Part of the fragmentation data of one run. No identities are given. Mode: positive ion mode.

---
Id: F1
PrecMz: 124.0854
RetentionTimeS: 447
peakList:
  83.072: 11
  84.042: 7
  97.032: 9
  115.963: 11
  116.971: 6
  124.084: 100

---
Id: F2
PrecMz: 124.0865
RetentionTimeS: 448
peakList:
  102.041: 5
  124.087: 100

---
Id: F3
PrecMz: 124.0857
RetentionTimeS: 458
peakList:
  107.057: 7
  115.964: 8
  124.086: 100

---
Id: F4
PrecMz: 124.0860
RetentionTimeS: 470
peakList:
  79.052: 6
  124.086: 100

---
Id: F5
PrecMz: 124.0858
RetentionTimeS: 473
peakList:
  83.057: 15
  124.085: 100

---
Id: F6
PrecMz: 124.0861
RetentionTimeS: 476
peakList:
  83.059: 13
  124.087: 100

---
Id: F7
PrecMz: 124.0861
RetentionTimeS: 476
peakList:
  107.061: 5
  124.087: 100

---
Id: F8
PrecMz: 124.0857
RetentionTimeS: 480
peakList:
  82.061: 9
  107.064: 15
  124.086: 100

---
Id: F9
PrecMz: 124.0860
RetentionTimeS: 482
peakList:
  123.096: 12
  123.963: 12
  124.035: 14
  124.085: 100

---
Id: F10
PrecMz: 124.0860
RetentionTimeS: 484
peakList:
  83.054: 7
  124.086: 100

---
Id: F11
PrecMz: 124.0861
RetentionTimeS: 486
peakList:
  83.059: 4
  124.086: 100

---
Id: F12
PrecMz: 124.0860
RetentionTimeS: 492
peakList:
  83.058: 7
  124.086: 100

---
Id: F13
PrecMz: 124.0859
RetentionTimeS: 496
peakList:
  84.045: 8
  124.085: 100

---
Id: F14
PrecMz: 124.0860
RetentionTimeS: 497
peakList:
  83.059: 6
  124.085: 100

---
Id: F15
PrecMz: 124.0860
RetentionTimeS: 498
peakList:
  123.090: 13
  123.937: 4
  124.014: 4
  124.085: 100

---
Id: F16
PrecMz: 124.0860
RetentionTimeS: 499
peakList:
  83.059: 8
  124.086: 100

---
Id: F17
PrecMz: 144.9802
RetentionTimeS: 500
peakList:
  85.039: 8
  102.070: 6
  121.965: 100
  123.834: 4
  123.964: 45
  131.958: 15
  133.958: 7
  144.981: 32

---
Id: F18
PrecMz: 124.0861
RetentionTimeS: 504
peakList:
  123.960: 7
  124.037: 4
  124.086: 100

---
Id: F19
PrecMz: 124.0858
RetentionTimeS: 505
peakList:
  83.059: 12
  85.039: 5
  124.085: 100

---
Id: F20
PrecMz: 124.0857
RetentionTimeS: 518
peakList:
  84.048: 5
  124.086: 100

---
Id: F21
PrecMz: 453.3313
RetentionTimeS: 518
peakList:
  137.059: 4
  151.136: 2
  187.036: 87
  188.043: 3
  205.045: 8
  206.046: 2
  231.139: 3
  237.977: 2
  279.173: 3
  284.800: 3
  294.205: 3
  351.045: 3
  378.163: 4
  400.091: 3
  428.443: 2
  436.181: 2
  438.404: 3
  440.068: 3
  451.328: 4
  451.410: 2
  453.335: 100

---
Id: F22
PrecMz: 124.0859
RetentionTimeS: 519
peakList:
  83.057: 13
  84.055: 5
  85.049: 3
  124.085: 100

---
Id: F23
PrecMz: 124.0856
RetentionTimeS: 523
peakList:
  123.090: 13
  123.962: 8
  124.037: 8
  124.086: 100

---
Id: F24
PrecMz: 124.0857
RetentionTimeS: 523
peakList:
  83.056: 4
  84.053: 3
  107.058: 7
  124.086: 100

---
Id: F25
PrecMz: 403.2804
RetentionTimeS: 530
peakList:
  111.081: 9
  117.954: 7
  135.075: 5
  139.023: 15
  158.099: 5
  270.106: 9
  283.097: 6
  386.216: 7
  401.222: 9
  401.268: 42
  401.355: 11
  403.281: 100

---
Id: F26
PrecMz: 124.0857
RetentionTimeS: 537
peakList:
  83.064: 3
  124.086: 100

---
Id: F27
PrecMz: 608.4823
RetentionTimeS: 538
peakList:
  85.062: 2
  91.052: 4
  130.064: 3
  131.073: 3
  133.080: 1
  148.110: 1
  173.135: 1
  175.142: 1
  197.079: 1
  203.086: 1
  204.096: 1
  205.105: 2
  213.102: 1
  215.193: 1
  222.124: 9
  223.133: 1
  224.244: 2
  260.138: 1
  290.290: 1
  301.816: 1
  303.219: 1
  322.248: 1
  326.257: 1
  327.228: 1
  329.258: 1
  337.892: 2
  447.318: 1
  464.432: 2
  466.436: 1
  467.306: 1
  468.960: 1
  484.444: 1
  491.826: 1
  605.541: 2
  605.590: 1
  608.482: 100

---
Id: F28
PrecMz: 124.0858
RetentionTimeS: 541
peakList:
  123.093: 11
  123.962: 4
  124.036: 4
  124.086: 100

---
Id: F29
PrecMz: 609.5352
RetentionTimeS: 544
peakList:
  81.066: 3
  107.089: 3
  109.087: 3
  122.099: 4
  130.068: 4
  133.100: 3
  136.067: 3
  147.121: 3
  150.131: 6
  151.142: 4
  159.118: 3
  161.131: 3
  183.065: 3
  187.157: 3
  195.147: 5
  205.012: 3
  222.123: 7
  228.164: 3
  278.290: 3
  318.300: 3
  356.358: 3
  460.382: 4
  466.443: 20
  467.397: 3
  467.448: 7
  484.453: 97
  484.511: 5
  485.457: 41
  486.460: 8
  487.476: 3
  574.558: 3
  588.528: 3
  591.525: 15
  592.538: 3
  607.445: 3
  609.532: 100

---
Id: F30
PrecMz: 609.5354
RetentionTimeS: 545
peakList:
  95.084: 4
  126.096: 3
  148.961: 2
  195.151: 6
  215.173: 2
  264.251: 3
  395.367: 2
  466.443: 9
  468.436: 2
  484.309: 3
  484.452: 100
  485.453: 30
  486.462: 6
  486.527: 2
  557.188: 3
  591.523: 17
  592.534: 5
  592.575: 7
  593.536: 2
  595.238: 2
  606.553: 3
  609.535: 90

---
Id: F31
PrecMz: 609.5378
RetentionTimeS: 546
peakList:
  96.082: 2
  101.073: 2
  126.089: 4
  177.169: 2
  178.122: 2
  195.150: 3
  205.102: 2
  264.267: 2
  405.300: 2
  466.441: 14
  484.452: 100
  485.403: 2
  485.452: 40
  486.463: 6
  563.559: 3
  574.572: 2
  591.529: 13
  592.531: 8
  592.571: 7
  593.553: 3
  606.600: 3
  607.289: 3
  607.459: 2
  609.536: 88

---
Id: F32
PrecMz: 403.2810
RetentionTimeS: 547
peakList:
  101.093: 2
  125.019: 7
  161.131: 2
  169.075: 2
  171.013: 2
  174.136: 2
  179.975: 2
  215.188: 2
  221.223: 1
  237.098: 2
  240.133: 2
  257.105: 3
  280.230: 3
  283.109: 1
  301.249: 1
  319.222: 2
  334.322: 2
  337.045: 2
  359.210: 2
  385.179: 1
  401.197: 3
  401.268: 33
  401.356: 3
  403.282: 100

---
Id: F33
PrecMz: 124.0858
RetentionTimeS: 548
peakList:
  83.058: 2
  84.038: 3
  124.087: 100

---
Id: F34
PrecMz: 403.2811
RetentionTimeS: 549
peakList:
  79.046: 2
  83.048: 3
  95.065: 2
  117.060: 3
  119.086: 2
  123.097: 3
  123.113: 2
  125.092: 2
  134.098: 2
  138.139: 2
  145.102: 2
  166.117: 1
  169.118: 1
  177.155: 3
  179.108: 2
  211.094: 2
  233.229: 2
  262.217: 1
  276.230: 2
  311.136: 3
  329.038: 3
  341.258: 2
  345.237: 1
  347.131: 2
  348.199: 2
  349.991: 4
  356.035: 2
  370.342: 2
  385.346: 3
  388.202: 2
  394.708: 2
  398.890: 1
  400.229: 2
  401.266: 37
  403.281: 100

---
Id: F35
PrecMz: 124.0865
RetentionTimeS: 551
peakList:
  107.060: 5
  124.086: 100

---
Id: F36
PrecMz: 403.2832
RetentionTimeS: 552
peakList:
  93.062: 3
  96.082: 2
  97.103: 2
  121.099: 1
  123.040: 3
  125.014: 2
  137.056: 2
  147.118: 2
  149.135: 4
  156.055: 3
  168.041: 3
  178.099: 2
  181.080: 2
  183.064: 2
  207.206: 2
  212.091: 3
  229.122: 3
  230.048: 3
  235.127: 2
  255.125: 4
  269.132: 3
  286.201: 2
  301.241: 1
  326.264: 3
  369.351: 3
  372.342: 2
  400.679: 1
  401.267: 36
  401.453: 3
  403.281: 100

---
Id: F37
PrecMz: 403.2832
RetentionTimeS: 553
peakList:
  80.944: 2
  96.086: 2
  125.020: 4
  162.126: 1
  191.065: 2
  225.179: 1
  285.133: 2
  289.108: 2
  291.788: 1
  293.088: 1
  295.151: 1
  295.887: 1
  324.247: 1
  327.145: 1
  341.236: 1
  369.360: 1
  375.139: 1
  397.248: 1
  401.266: 40
  401.318: 3
  403.282: 100

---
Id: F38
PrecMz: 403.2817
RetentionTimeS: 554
peakList:
  82.071: 2
  97.097: 1
  155.105: 1
  225.074: 1
  271.109: 1
  342.249: 1
  370.393: 2
  387.248: 1
  401.198: 1
  401.263: 32
  401.356: 2
  403.280: 100

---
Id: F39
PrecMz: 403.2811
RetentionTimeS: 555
peakList:
  93.028: 1
  97.061: 2
  97.101: 1
  109.065: 1
  125.014: 2
  140.069: 1
  147.116: 1
  148.126: 2
  197.114: 1
  213.066: 1
  217.199: 1
  233.195: 3
  269.142: 1
  271.114: 1
  291.185: 1
  301.178: 2
  330.123: 1
  343.243: 1
  345.194: 1
  370.372: 2
  387.211: 1
  387.361: 2
  395.927: 1
  396.831: 1
  401.217: 1
  401.269: 32
  401.371: 2
  403.283: 100

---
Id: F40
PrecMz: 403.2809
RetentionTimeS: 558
peakList:
  82.037: 1
  97.097: 2
  111.102: 1
  123.043: 1
  125.017: 2
  167.145: 1
  207.167: 2
  253.093: 2
  255.117: 2
  261.255: 2
  347.174: 2
  400.367: 6
  400.492: 1
  401.031: 2
  401.191: 1
  401.266: 45
  401.367: 5
  401.774: 1
  403.282: 100

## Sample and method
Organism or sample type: Homo sapiens
Mass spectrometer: maXis
Run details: clinical group: healthy; material: feces; method: reverse phase C18, ESI positive, maXis II; extract: methanol-water (1:1)
Data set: twin study
Tags: fecal, NAFLD, twins
Accession: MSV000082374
